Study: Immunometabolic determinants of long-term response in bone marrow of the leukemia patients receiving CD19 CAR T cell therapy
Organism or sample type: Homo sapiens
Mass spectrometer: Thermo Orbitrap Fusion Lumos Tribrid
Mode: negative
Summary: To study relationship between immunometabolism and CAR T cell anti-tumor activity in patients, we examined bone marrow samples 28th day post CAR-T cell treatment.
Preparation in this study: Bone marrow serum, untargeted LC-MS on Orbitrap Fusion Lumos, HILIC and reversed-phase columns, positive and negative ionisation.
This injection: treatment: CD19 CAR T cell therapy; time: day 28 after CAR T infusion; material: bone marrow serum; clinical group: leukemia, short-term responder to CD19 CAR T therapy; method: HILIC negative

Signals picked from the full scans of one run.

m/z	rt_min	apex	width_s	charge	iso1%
195.0523	5.75	4.8e5	6	1	9
235.9536	5.75	1.2e5	9	-	-
427.1798	5.75	1.1e5	2	-	-
497.2762	5.76	2.2e5	3	1	38
304.0804	5.76	1.9e5	4	1	15
114.9340	5.76	1.5e5	15	-	-
134.0611	5.76	1.5e5	3	-	-
181.0004	5.76	1.5e5	17	-	-
260.0543	5.76	1.1e5	3	-	-
263.0287	5.76	8.9e4	4	-	-
161.0819	5.76	7.5e4	6	-	-
277.9762	5.76	7.3e4	3	-	-
232.9247	5.77	1.8e5	10	-	-
255.6308	5.78	2.0e5	2	2	42
512.2690	5.78	8.8e4	2	-	-
313.1195	5.78	8.6e4	3	-	-
557.1225	5.79	1.0e6	2	1	29
507.2238	5.79	3.2e5	2	-	-
579.1047	5.79	1.2e5	2	-	-
499.2916	5.79	6.7e4	2	-	-
73.0296	5.79	8.2e5	3	-	-
154.0371	5.79	2.2e5	7	-	-
660.2232	5.79	1.7e5	2	1	37
261.0292	5.79	1.5e5	14	-	-
269.1507	5.79	1.3e5	3	-	-
142.9986	5.79	1.1e5	15	-	-
217.0030	5.80	5.5e5	11	1	6
281.0878	5.80	5.1e5	4	1	12
583.2571	5.80	2.2e5	3	1	33
295.1146	5.80	2.0e5	4	-	-
241.0749	5.80	1.7e5	15	-	-
369.1555	5.80	1.7e5	2	-	-
111.0312	5.80	1.5e5	7	-	-
328.1623	5.80	1.4e5	2	2	31
123.0200	5.80	1.2e5	10	-	-
297.1192	5.80	1.2e5	4	-	-
134.0472	5.80	7.6e4	19	-	-
193.0618	5.80	7.2e4	4	-	-
310.1872	5.81	6.3e5	4	1	15
269.1354	5.81	1.5e5	4	-	-
